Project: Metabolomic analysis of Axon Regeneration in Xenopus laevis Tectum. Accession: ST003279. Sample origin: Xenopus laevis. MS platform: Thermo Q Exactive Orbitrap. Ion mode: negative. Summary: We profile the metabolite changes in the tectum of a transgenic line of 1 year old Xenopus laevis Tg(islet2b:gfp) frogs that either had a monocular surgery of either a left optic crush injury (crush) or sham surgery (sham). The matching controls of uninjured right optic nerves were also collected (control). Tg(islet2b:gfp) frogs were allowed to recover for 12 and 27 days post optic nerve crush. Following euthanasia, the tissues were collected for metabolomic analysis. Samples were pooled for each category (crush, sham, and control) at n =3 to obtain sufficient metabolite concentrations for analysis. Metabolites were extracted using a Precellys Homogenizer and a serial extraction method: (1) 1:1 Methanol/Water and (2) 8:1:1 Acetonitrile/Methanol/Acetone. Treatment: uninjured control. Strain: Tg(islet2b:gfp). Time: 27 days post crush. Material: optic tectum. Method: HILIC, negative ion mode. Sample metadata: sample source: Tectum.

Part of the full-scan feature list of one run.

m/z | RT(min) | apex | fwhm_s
125.8719 | 4.13 | 2.2e3 | 17
192.9284 | 4.15 | 3.6e3 | 5
249.9421 | 4.15 | 2.5e3 | 6
180.8990 | 4.16 | 3.2e4 | 5
336.8591 | 4.16 | 2.1e4 | 3
182.8961 | 4.16 | 1.2e4 | 4
215.8682 | 4.16 | 4.2e3 | 13
482.7895 | 4.16 | 3.1e3 | 12
128.8770 | 4.16 | 3.0e3 | 12
187.8604 | 4.23 | 3.3e4 | 3
326.8302 | 4.27 | 1.1e4 | 5
136.9088 | 4.27 | 1.0e4 | 8
135.9700 | 4.27 | 5.0e3 | 5
350.8747 | 4.27 | 4.9e3 | 7
328.8273 | 4.27 | 4.6e3 | 5
386.8416 | 4.27 | 4.6e3 | 5
214.8797 | 4.27 | 3.9e3 | 6
191.9284 | 4.27 | 3.5e3 | 4
170.8325 | 4.27 | 3.1e3 | 6
217.8653 | 4.27 | 2.4e3 | 14
144.9424 | 4.27 | 2.3e3 | 13
376.8128 | 4.27 | 2.3e3 | 14
194.9238 | 4.27 | 2.2e3 | 7
172.8672 | 4.29 | 5.1e4 | 4
84.9499 | 4.29 | 4.3e4 | 3
92.0058 | 4.29 | 3.3e4 | 4
128.9586 | 4.29 | 2.6e4 | 3
180.9724 | 4.29 | 2.5e4 | 3
204.9437 | 4.29 | 1.9e4 | 3
93.0067 | 4.29 | 1.4e4 | 4
258.9161 | 4.29 | 1.2e4 | 4
188.9326 | 4.29 | 1.2e4 | 4
174.9554 | 4.29 | 7.7e3 | 5
174.8643 | 4.29 | 7.2e3 | 5
231.9316 | 4.29 | 7.1e3 | 5
235.9260 | 4.29 | 6.2e3 | 6
197.8894 | 4.29 | 5.8e3 | 5
138.9059 | 4.29 | 4.8e3 | 7
308.7697 | 4.29 | 4.6e3 | 4
340.8459 | 4.29 | 4.5e3 | 6
318.7983 | 4.29 | 4.1e3 | 10
170.8717 | 4.29 | 3.8e3 | 13
157.8717 | 4.29 | 3.7e3 | 9
208.8264 | 4.29 | 3.4e3 | 5
326.9037 | 4.29 | 2.4e3 | 7
196.9465 | 4.34 | 5.5e3 | 12
207.9182 | 4.34 | 2.8e3 | 15
238.9317 | 4.34 | 2.2e3 | 19
400.9097 | 4.34 | 2.2e3 | 21
158.8459 | 4.36 | 5.3e4 | 6
146.9378 | 4.36 | 3.5e4 | 4
189.9310 | 4.36 | 2.8e4 | 5
136.9089 | 4.36 | 1.7e4 | 7
126.8800 | 4.36 | 1.4e4 | 7
231.9316 | 4.36 | 7.3e3 | 7
145.9408 | 4.36 | 6.8e3 | 13
316.8012 | 4.36 | 6.2e3 | 7
335.8622 | 4.36 | 5.8e3 | 7
194.9148 | 4.36 | 5.4e3 | 7
178.9037 | 4.36 | 4.8e3 | 4
259.8164 | 4.36 | 4.6e3 | 12
184.8859 | 4.36 | 4.6e3 | 7
203.9468 | 4.36 | 4.3e3 | 14
168.8747 | 4.36 | 4.3e3 | 7
306.7726 | 4.36 | 4.0e3 | 13
159.8779 | 4.36 | 3.8e3 | 12
186.8830 | 4.36 | 3.3e3 | 17
315.8045 | 4.36 | 3.2e3 | 10
210.8235 | 4.36 | 3.1e3 | 7
188.8608 | 4.36 | 2.8e3 | 15
196.9119 | 4.36 | 2.7e3 | 13
141.8671 | 4.36 | 2.7e3 | 10
203.7987 | 4.36 | 2.5e3 | 16
327.8304 | 4.36 | 2.4e3 | 10
192.9322 | 4.36 | 2.4e3 | 15
130.8741 | 4.36 | 2.1e3 | 10
68.9944 | 4.37 | 4.4e3 | 20
82.9707 | 4.39 | 3.2e4 | 3
84.9499 | 4.39 | 1.9e4 | 5
193.8151 | 4.39 | 1.6e4 | 12
107.9927 | 4.39 | 7.1e3 | 7
247.8901 | 4.39 | 2.6e3 | 6
96.9589 | 4.39 | 2.3e3 | 5
201.8016 | 4.41 | 3.5e4 | 14
180.9724 | 4.41 | 3.5e4 | 5
166.8324 | 4.41 | 2.7e4 | 7
161.8416 | 4.41 | 2.6e4 | 7
128.9586 | 4.41 | 2.5e4 | 5
174.9554 | 4.41 | 2.2e4 | 6
248.9606 | 4.41 | 2.1e4 | 7
179.9021 | 4.41 | 2.0e4 | 6
182.8961 | 4.41 | 2.0e4 | 4
209.8334 | 4.41 | 1.5e4 | 8
169.8732 | 4.41 | 1.3e4 | 6
255.8222 | 4.41 | 1.3e4 | 7
257.8193 | 4.41 | 1.2e4 | 7
158.9778 | 4.41 | 1.1e4 | 7
102.9556 | 4.41 | 9.7e3 | 5
316.9481 | 4.41 | 9.2e3 | 12
171.8703 | 4.41 | 9.0e3 | 6
